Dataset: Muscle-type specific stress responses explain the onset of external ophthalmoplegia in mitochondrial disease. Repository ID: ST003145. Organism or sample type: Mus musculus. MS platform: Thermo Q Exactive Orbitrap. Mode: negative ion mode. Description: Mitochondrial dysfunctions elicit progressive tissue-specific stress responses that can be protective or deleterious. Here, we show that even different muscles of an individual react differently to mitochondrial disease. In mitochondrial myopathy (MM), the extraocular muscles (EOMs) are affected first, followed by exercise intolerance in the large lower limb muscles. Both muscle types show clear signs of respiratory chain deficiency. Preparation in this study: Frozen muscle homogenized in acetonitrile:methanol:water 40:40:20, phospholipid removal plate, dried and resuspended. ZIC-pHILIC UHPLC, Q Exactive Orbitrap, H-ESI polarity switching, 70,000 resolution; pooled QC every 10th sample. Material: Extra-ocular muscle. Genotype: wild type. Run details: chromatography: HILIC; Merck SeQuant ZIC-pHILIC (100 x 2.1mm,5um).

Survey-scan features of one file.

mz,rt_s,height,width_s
100.986,1234,2.6e5,7
62.013,1234,1.9e5,10
60.021,1235,2.3e5,18
74.025,1236,2.0e5,12
129.092,1236,1.6e5,8
143.071,1236,1.5e5,10
60.996,1237,1.5e6,6
179.056,1239,2.3e5,20
98.967,1239,1.5e5,14
148.962,1243,2.4e5,16
94.993,1245,7.7e5,113
61.006,1249,4.4e6,5
101.025,1249,2.8e5,68
91.649,1249,1.4e5,16
61.005,1251,4.9e6,4
90.972,1252,1.3e6,244
60.021,1253,2.2e5,8
100.986,1258,2.3e5,19
59.025,1258,1.6e5,17
156.943,1260,2.1e5,12
102.056,1264,2.8e5,50
129.092,1267,2.7e5,17
62.013,1270,2.3e5,14
60.995,1273,2.8e6,7
60.981,1276,1.7e6,6
117.020,1276,2.4e5,32
60.021,1276,2.4e5,30
213.078,1276,1.9e5,35
114.056,1277,1.5e5,11
60.988,1279,1.7e6,8
91.649,1279,1.7e5,10
60.968,1282,2.7e5,80
100.986,1285,3.1e5,11
191.020,1287,3.2e5,7
205.160,1292,3.6e5,17
61.988,1293,2.2e6,59
199.170,1293,2.5e5,26
60.021,1293,2.5e5,12
60.996,1295,2.5e6,10
156.012,1295,4.5e5,114
239.059,1295,3.3e5,24
75.009,1296,2.2e5,13
165.041,1302,3.3e5,52
102.056,1302,2.6e5,8
60.988,1305,1.4e6,8
60.010,1305,8.5e5,10
191.020,1305,3.1e5,22
59.014,1308,2.0e6,80
61.006,1308,1.8e6,6
213.078,1308,4.0e5,41
87.045,1308,2.6e5,34
169.098,1309,2.3e5,18
94.993,1314,4.3e5,63
129.092,1315,3.0e5,18
59.985,1321,4.7e5,20
62.013,1321,3.7e5,47
60.998,1322,1.4e6,7
98.949,1326,1.1e6,43
100.946,1326,4.1e5,38
117.020,1326,1.9e5,16
227.201,1327,3.8e5,32
129.092,1328,2.9e5,8
199.170,1329,2.9e5,34
239.140,1331,2.1e5,8
59.997,1332,2.5e5,10
59.014,1334,2.1e6,17
191.020,1335,1.7e5,11
60.990,1337,1.2e6,11
265.147,1341,1.9e5,8
135.945,1343,4.5e5,26
255.227,1344,2.1e5,6
61.044,1345,4.7e5,13
60.930,1345,4.0e5,69
171.139,1345,2.7e5,11
179.056,1345,1.8e5,10
60.998,1346,1.3e6,6
165.041,1350,2.2e5,20
154.087,1352,2.4e5,18
171.103,1352,2.1e5,10
283.257,1353,2.1e5,10
72.009,1353,1.9e5,10
117.020,1355,1.9e5,18
91.649,1359,1.8e5,12
61.005,1364,4.5e6,5
59.014,1364,2.1e6,42
86.025,1364,3.2e5,87
283.257,1370,2.1e5,8
169.098,1374,3.9e5,28
269.248,1374,2.3e5,10
129.092,1374,2.0e5,8
213.078,1375,3.1e5,31
116.072,1376,3.1e5,72
265.147,1379,3.2e5,19
89.025,1380,4.9e6,46
239.140,1380,2.7e5,16
102.056,1382,2.6e5,13
199.170,1386,2.7e5,29
241.217,1388,2.3e5,12
269.248,1390,2.2e5,8
143.071,1392,1.9e5,8
117.020,1394,1.9e5,14
115.040,1396,2.7e5,35
265.148,1396,2.6e5,18
60.987,1397,8.5e5,28
59.997,1399,2.8e5,8
102.056,1399,1.8e5,8
239.140,1400,1.9e5,8
154.087,1403,2.6e5,41
199.170,1406,3.1e5,28
89.025,1408,4.6e6,16
60.022,1408,2.7e5,20
269.248,1408,1.8e5,6
60.981,1409,1.2e6,10
117.020,1409,2.5e5,10
165.041,1409,1.8e5,24
171.139,1415,2.3e5,13
121.041,1416,2.4e5,37
90.028,1417,2.6e5,6
61.005,1420,5.0e6,8
72.009,1420,2.4e5,10
116.072,1422,2.5e5,17
89.025,1423,4.7e6,6
135.945,1427,2.7e5,8
205.160,1430,2.2e5,14
62.013,1432,3.2e5,22
61.006,1436,4.2e6,8
